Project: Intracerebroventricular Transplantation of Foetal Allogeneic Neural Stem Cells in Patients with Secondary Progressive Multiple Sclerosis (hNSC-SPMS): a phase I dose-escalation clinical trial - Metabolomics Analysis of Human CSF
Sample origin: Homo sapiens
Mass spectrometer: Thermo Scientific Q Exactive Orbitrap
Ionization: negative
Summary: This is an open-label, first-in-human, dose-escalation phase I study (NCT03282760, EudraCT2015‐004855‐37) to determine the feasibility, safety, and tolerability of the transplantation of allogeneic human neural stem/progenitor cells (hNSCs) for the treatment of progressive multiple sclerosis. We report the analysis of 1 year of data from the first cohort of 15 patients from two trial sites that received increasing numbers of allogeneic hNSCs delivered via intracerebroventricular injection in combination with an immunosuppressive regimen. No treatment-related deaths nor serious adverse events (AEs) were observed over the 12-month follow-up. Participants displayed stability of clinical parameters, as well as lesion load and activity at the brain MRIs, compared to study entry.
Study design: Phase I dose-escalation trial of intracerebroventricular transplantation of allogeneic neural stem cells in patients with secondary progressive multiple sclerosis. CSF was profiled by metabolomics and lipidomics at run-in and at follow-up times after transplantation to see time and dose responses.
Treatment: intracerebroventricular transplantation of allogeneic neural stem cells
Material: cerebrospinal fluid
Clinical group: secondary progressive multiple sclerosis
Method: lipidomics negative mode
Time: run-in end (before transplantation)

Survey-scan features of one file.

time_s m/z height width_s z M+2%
10 176.8583 1.1e6 4 - -
10 212.8493 5.0e5 2 - -
10 209.8496 3.5e5 3 - -
11 134.8936 1.8e6 4 - -
11 180.8589 1.8e6 4 - -
11 177.8594 1.3e6 4 - -
11 178.8583 1.3e6 4 - -
11 174.8603 1.2e6 4 - -
11 182.8609 8.1e5 4 - -
11 197.8075 7.0e5 3 - -
11 182.8562 6.5e5 4 - -
11 136.8906 6.3e5 4 - -
11 179.8595 6.0e5 4 - -
11 246.8822 4.9e5 3 - -
11 195.8104 4.7e5 3 - -
11 199.8046 3.4e5 3 - -
11 181.8566 2.7e5 2 - -
11 184.8581 2.6e5 2 - -
11 179.8564 2.1e5 2 - -
11 268.8014 8.6e6 8 - -
11 270.7984 5.7e6 8 - -
11 266.8043 5.6e6 8 - -
11 191.0192 5.2e6 4 1 -
11 502.6334 2.6e6 5 - -
11 444.6745 2.3e6 5 - -
11 560.5919 2.2e6 5 - -
11 326.7601 2.1e6 8 - -
11 500.6363 2.1e6 5 - -
11 504.6304 2.0e6 5 - -
11 562.5889 2.0e6 5 - -
11 442.6774 1.9e6 5 - -
11 272.7955 1.8e6 8 - -
11 210.8421 1.8e6 8 - -
11 558.5948 1.6e6 5 - -
11 446.6716 1.5e6 5 - -
11 208.8450 1.3e6 7 - -
11 794.4243 1.3e6 5 - -
11 796.4212 1.2e6 5 - -
11 564.5860 1.1e6 5 - -
11 324.7630 1.1e6 7 - -
11 792.4273 1.0e6 5 - -
11 152.8828 9.8e5 9 - -
11 150.8857 9.5e5 9 - -
11 506.6272 9.2e5 5 - -
11 618.5508 8.6e5 5 1 89
11 212.8392 8.3e5 8 - -
11 135.0289 7.8e5 8 - -
11 252.8812 7.7e5 3 - -
11 330.7542 7.7e5 7 - -
11 440.6803 7.6e5 3 - -
11 678.5066 7.6e5 5 - -
11 676.5096 7.3e5 5 - -
11 798.4183 7.2e5 5 - -
11 498.6392 6.7e5 5 - -
11 145.0610 6.5e5 12 - -
11 167.0203 5.6e5 9 - -
11 736.4654 5.5e5 5 - -
11 448.6686 5.5e5 5 - -
11 556.5977 5.1e5 5 - -
11 622.5449 5.1e5 5 - -
11 680.5037 4.9e5 5 - -
11 616.5536 4.7e5 5 - -
11 738.4624 4.6e5 5 - -
11 734.4684 4.5e5 5 - -
11 566.5829 4.5e5 5 - -
11 790.4301 4.1e5 7 - -
11 154.8798 3.8e5 8 - -
11 800.4152 3.5e5 5 - -
11 674.5124 3.2e5 5 - -
11 970.2974 3.0e5 5 - -
11 274.7926 2.9e5 7 - -
11 1028.2564 2.8e5 5 - -
11 968.3003 2.6e5 5 - -
11 508.6243 2.5e5 5 - -
11 682.5007 2.4e5 4 - -
11 1030.2533 2.4e5 5 - -
11 180.8553 2.3e5 4 - -
11 624.5418 2.3e5 3 - -
11 1026.2596 2.3e5 5 - -
11 852.3828 2.3e5 5 - -
11 173.0085 2.2e5 4 - -
11 854.3802 2.2e5 5 - -
11 732.4711 2.2e5 4 - -
11 576.5661 2.2e5 5 - -
11 789.4689 2.1e5 4 - -
11 518.6072 2.0e5 5 - -
11 189.0400 2.0e5 9 - -
11 648.5292 2.0e5 5 - -
11 578.5632 1.9e5 5 - -
11 214.8363 1.9e5 7 - -
11 332.7513 1.8e5 5 - -
11 516.6101 1.7e5 5 - -
11 1032.2498 1.7e5 4 - -
11 308.0992 1.7e5 4 - -
11 912.3388 1.7e5 4 - -
11 234.8594 1.6e5 5 - -
11 974.2912 1.6e5 4 - -
11 175.0242 1.6e5 5 - -
11 520.6042 1.5e5 5 - -
11 328.9193 1.5e5 7 - -
11 460.6486 1.5e5 5 - -
11 802.4118 1.4e5 4 - -
11 1024.2631 1.4e5 4 - -
11 647.5305 1.3e5 5 - -
11 966.3024 1.3e5 4 - -
11 458.6517 1.2e5 4 - -
13 810.3984 2.5e5 5 - -
13 740.4594 2.3e5 5 - -
13 972.2940 2.0e5 5 - -
13 812.3952 1.8e5 5 - -
13 808.4014 1.7e5 5 - -
13 574.5688 1.6e5 5 - -
13 571.1125 1.6e5 10 1 58
13 650.5258 1.5e5 5 - -
13 910.3419 1.4e5 5 - -
13 814.3924 1.3e5 5 - -
13 589.5715 1.2e5 5 - -
14 296.8399 2.4e5 8 - -
14 408.7633 2.2e5 7 - -
14 464.7247 2.2e5 7 - -
14 552.7198 2.0e5 8 - -
14 284.7754 1.7e5 7 - -
14 350.9016 1.3e5 7 - -
15 292.8460 2.6e6 7 - -
15 290.8490 2.0e6 7 - -
15 490.7667 5.7e5 8 - -
15 350.8046 5.0e5 8 - -
15 203.0202 4.6e5 10 - -
15 492.7636 4.1e5 8 - -
15 466.7219 4.0e5 8 - -
15 468.7189 4.0e5 8 - -
15 526.6778 3.9e5 7 - -
15 548.7253 3.8e5 8 - -
15 632.7259 3.7e5 7 - -
15 606.6842 3.7e5 8 - -
15 574.7671 3.6e5 7 - -
15 584.6366 3.6e5 7 - -
15 432.8077 3.5e5 8 - -
15 608.6813 3.4e5 8 - -
15 550.7224 3.3e5 8 - -
15 352.8017 3.2e5 7 - -
15 192.9881 3.2e5 8 - -
15 524.6806 3.1e5 7 - -
15 348.8075 2.9e5 7 - -
15 295.0052 2.9e5 8 - -
15 586.6337 2.8e5 7 - -
15 582.6397 2.8e5 7 - -
15 458.8493 2.6e5 9 - -
15 528.6749 2.3e5 7 - -
15 610.6782 2.3e5 6 - -
15 470.7160 2.2e5 7 - -
15 410.7604 2.0e5 7 - -
15 278.8302 2.0e5 8 - -
15 494.7610 1.9e5 7 - -
15 322.8564 1.9e5 7 - -
15 548.6423 1.8e5 6 - -
15 550.6393 1.8e5 6 - -
15 588.6315 1.8e5 7 - -
15 205.0173 1.7e5 9 - -
15 690.6848 1.6e5 6 - -
15 542.6259 1.6e5 5 - -
15 344.9039 1.5e5 6 - -
15 276.8331 1.5e5 6 - -
15 320.8593 1.5e5 5 - -
15 604.6873 1.5e5 6 - -
15 378.8943 1.4e5 5 - -
15 346.9010 1.4e5 6 - -
15 286.7724 1.3e5 5 - -
15 522.6835 1.3e5 6 - -
15 666.6403 1.3e5 6 - -
15 426.7084 1.3e5 6 - -
15 482.6704 1.3e5 5 - -
15 406.7661 1.3e5 7 - -
15 1322.0424 1.2e5 5 - -
15 658.7682 1.2e5 6 - -
16 215.0326 7.2e6 9 1 33
16 314.8935 2.4e6 9 1 96
16 256.9345 1.7e6 9 - -
16 294.8429 1.2e6 8 - -
16 258.9316 1.1e6 10 - -
16 232.8898 9.9e5 9 - -
16 396.8964 9.4e5 9 - -
16 234.8869 9.2e5 9 - -
16 398.8934 8.6e5 9 - -
16 478.8998 7.6e5 9 - -
16 146.9822 7.4e5 9 - -
16 318.8874 7.3e5 9 - -
16 538.8556 7.2e5 9 - -
16 480.8968 6.6e5 9 - -
16 514.8109 6.4e5 7 - -
16 374.8491 5.9e5 9 - -
16 536.8586 5.9e5 9 - -
16 456.8524 5.3e5 9 - -
16 620.8590 5.0e5 9 - -
16 596.8145 4.9e5 9 - -
16 372.8520 4.8e5 7 - -
16 572.7700 4.7e5 7 - -
16 250.8351 4.3e5 9 - -
16 512.8139 4.2e5 7 - -
16 454.8554 4.0e5 9 - -
16 516.8081 3.9e5 7 - -
16 678.8177 3.9e5 9 - -
16 654.7734 3.9e5 7 - -
16 174.9304 3.8e5 10 - -
16 618.8620 3.7e5 9 - -
16 630.7287 3.6e5 7 - -
16 497.0937 3.6e5 10 1 60
16 248.8381 3.5e5 9 - -
16 594.8175 3.2e5 9 - -
16 376.8461 3.1e5 9 - -
16 400.8904 3.1e5 9 - -
16 540.8527 3.1e5 9 - -
16 488.7696 3.1e5 8 - -
16 598.8115 3.0e5 9 - -
16 656.7704 3.0e5 7 - -
16 236.8839 2.9e5 9 - -
16 176.9275 2.7e5 9 - -
16 148.9792 2.6e5 9 - -
16 300.8776 2.5e5 9 - -
16 680.8150 2.5e5 6 - -
16 676.8207 2.5e5 6 - -
16 302.8748 2.5e5 9 - -
16 570.7728 2.5e5 7 - -
16 252.8322 2.2e5 9 - -
16 482.8936 2.2e5 9 - -
16 430.8107 2.2e5 8 - -
16 622.8561 2.2e5 9 - -
16 326.9193 2.1e5 10 - -
16 434.8048 2.1e5 8 - -
16 652.7765 2.1e5 6 - -
16 634.7235 2.1e5 7 - -
16 736.7768 2.0e5 6 - -
16 576.7648 1.8e5 6 - -
16 714.7292 1.8e5 5 - -
16 572.6866 1.7e5 6 - -
16 574.6836 1.7e5 6 - -
16 546.7283 1.6e5 6 - -
16 518.8059 1.6e5 8 - -
16 628.7319 1.6e5 6 - -
16 598.7279 1.5e5 6 - -
16 392.9932 1.5e5 8 - -
16 472.8002 1.5e5 6 - -
16 716.7279 1.4e5 5 - -
16 524.8399 1.4e5 6 - -
16 368.9483 1.3e5 7 - -
16 217.0480 1.2e5 8 - -
18 338.9378 2.8e6 10 1 62
18 420.9412 1.6e6 10 1 57
18 502.9444 1.1e6 10 1 59
18 198.9752 1.0e6 11 - -
18 269.0884 8.6e5 6 - -
18 179.0557 7.4e5 7 - -
18 562.9001 6.7e5 9 - -
18 560.9030 6.6e5 10 - -
18 642.9066 4.6e5 9 - -
18 644.9037 4.4e5 10 - -
18 272.8828 4.2e5 9 - -
18 274.8799 3.9e5 9 - -
18 200.9723 3.5e5 11 - -
18 324.9222 3.3e5 10 - -
18 702.8625 3.2e5 8 - -
18 342.9317 2.5e5 10 - -
18 562.8168 2.3e5 9 - -
18 760.8210 2.3e5 8 - -
18 436.8890 2.3e5 9 - -
18 700.8653 2.3e5 8 - -
18 201.0380 2.3e5 6 - -
18 620.7759 2.2e5 8 - -
18 596.7314 2.2e5 8 - -
18 564.8974 2.2e5 9 - -
18 260.9288 1.9e5 8 - -
18 438.8861 1.8e5 9 - -
18 738.7738 1.8e5 6 - -
18 406.9254 1.7e5 10 - -
18 646.9007 1.6e5 9 - -
18 618.7786 1.5e5 8 - -
18 496.8449 1.5e5 8 - -
18 354.8860 1.5e5 9 - -
18 762.8182 1.5e5 6 - -
18 538.7727 1.5e5 8 - -
18 784.8653 1.5e5 8 - -
18 622.7727 1.5e5 8 - -
18 424.9347 1.4e5 9 - -
18 356.8832 1.4e5 9 - -
18 316.8071 1.4e5 7 - -
18 480.8139 1.4e5 7 - -
18 494.8478 1.3e5 8 - -
18 414.8418 1.3e5 6 - -
18 600.8102 1.3e5 8 - -
18 680.7319 1.2e5 6 - -
18 758.8242 1.2e5 8 - -
18 782.8686 1.2e5 7 - -
18 276.8766 1.2e5 8 - -
19 362.9824 3.3e6 12 1 32
19 280.9791 2.8e6 11 1 31
19 444.9855 2.0e6 11 1 29
19 584.9476 8.0e5 10 1 63
19 171.0268 7.0e5 11 - -
19 296.9272 5.5e5 10 - -
19 666.9510 4.9e5 9 1 57
19 348.9667 3.9e5 12 - -
19 460.9339 3.7e5 8 - -
19 298.9243 3.7e5 10 - -
19 181.0713 3.4e5 5 - -
19 584.8646 3.1e5 8 - -
19 378.9305 3.1e5 10 - -
19 227.0649 2.8e5 13 - -
19 666.8685 2.8e5 8 - -
19 444.9024 2.6e5 9 - -
19 586.8614 2.6e5 8 - -
19 462.9306 2.4e5 8 - -
19 724.9100 2.4e5 9 - -
19 644.8205 2.3e5 7 - -
19 542.9369 2.3e5 6 - -
19 642.8238 2.2e5 6 - -
19 726.9069 2.2e5 9 - -
19 380.9274 2.2e5 10 - -
19 504.8584 2.1e5 9 - -
19 726.8241 2.0e5 9 - -
19 502.8612 1.9e5 9 - -
19 560.8199 1.8e5 7 - -
19 750.8685 1.8e5 5 - -
19 702.7794 1.8e5 5 - -
19 518.8924 1.8e5 9 - -
19 724.8273 1.6e5 5 - -
19 340.8516 1.6e5 9 - -
19 520.8894 1.6e5 9 - -
19 488.9285 1.5e5 10 - -
19 806.9125 1.5e5 10 - -
19 570.9318 1.4e5 10 - -
19 544.9341 1.4e5 9 - -
19 624.8555 1.2e5 6 - -
20 305.0236 7.2e6 8 1 2
20 387.0268 6.8e6 8 1 2
20 223.0201 3.8e6 8 1 -
20 469.0298 3.7e6 7 1 3
20 551.0332 2.4e6 6 1 4
20 526.9886 1.6e6 9 1 29
20 633.0365 1.3e6 6 1 -
20 608.9922 1.0e6 7 1 32
20 320.9716 8.4e5 9 - -
20 402.9748 6.2e5 7 - -
20 690.9953 5.5e5 7 1 38
20 484.9781 5.5e5 7 1 33
20 608.9091 5.3e5 7 - -
20 690.9124 4.2e5 7 - -
20 526.9054 4.0e5 7 - -
20 591.0257 3.4e5 7 - -
20 610.9057 3.2e5 7 - -
20 772.9986 3.0e5 6 - -
20 772.9158 3.0e5 6 - -
20 266.9635 3.0e5 12 - -
20 692.9096 2.9e5 5 - -
20 322.9686 2.9e5 8 - -
20 528.9026 2.9e5 7 - -
20 668.8654 2.8e5 9 - -
20 566.9812 2.8e5 7 - -
20 430.9698 2.7e5 11 - -
20 748.9540 2.5e5 9 - -
20 417.0375 2.5e5 6 - -
20 512.9728 2.5e5 9 - -
20 181.0088 2.3e5 10 - -
20 404.9716 2.2e5 7 - -
20 364.8958 2.1e5 9 - -
20 854.9187 2.1e5 6 - -
20 335.0344 2.1e5 8 - -
20 238.9682 2.0e5 9 - -
20 748.8715 2.0e5 5 - -
20 832.8720 1.8e5 5 - -
20 774.9131 1.8e5 6 - -
20 566.8977 1.8e5 6 - -
20 830.9570 1.7e5 5 - -
20 499.0409 1.6e5 6 - -
20 855.0016 1.6e5 5 - -
20 446.8994 1.5e5 10 - -
20 750.9517 1.5e5 10 - -
20 542.9625 1.5e5 6 - -
20 676.9795 1.5e5 6 - -
20 460.9590 1.3e5 10 - -
20 350.9635 1.3e5 12 - -
21 141.0160 1.3e7 10 1 1
21 345.0160 1.5e6 8 1 -
21 427.0191 1.1e6 7 1 -
21 291.0080 1.0e6 8 1 -
21 574.9944 9.7e5 7 1 -
21 373.0110 9.3e5 8 - -
21 509.0223 8.6e5 7 1 -
21 656.9978 7.7e5 6 1 -
21 550.9500 7.6e5 7 1 30
21 632.9533 7.0e5 7 1 28
21 715.0399 6.5e5 6 1 -
21 263.0129 6.5e5 8 - -
21 455.0143 6.1e5 8 1 -
21 468.9466 5.8e5 7 1 30
21 714.9566 5.6e5 7 1 29
21 537.0174 4.5e5 8 1 -
21 127.0002 4.5e5 11 - -
21 209.0041 3.7e5 10 - -
21 796.9603 3.5e5 7 - -
21 821.0047 2.8e5 6 1 -
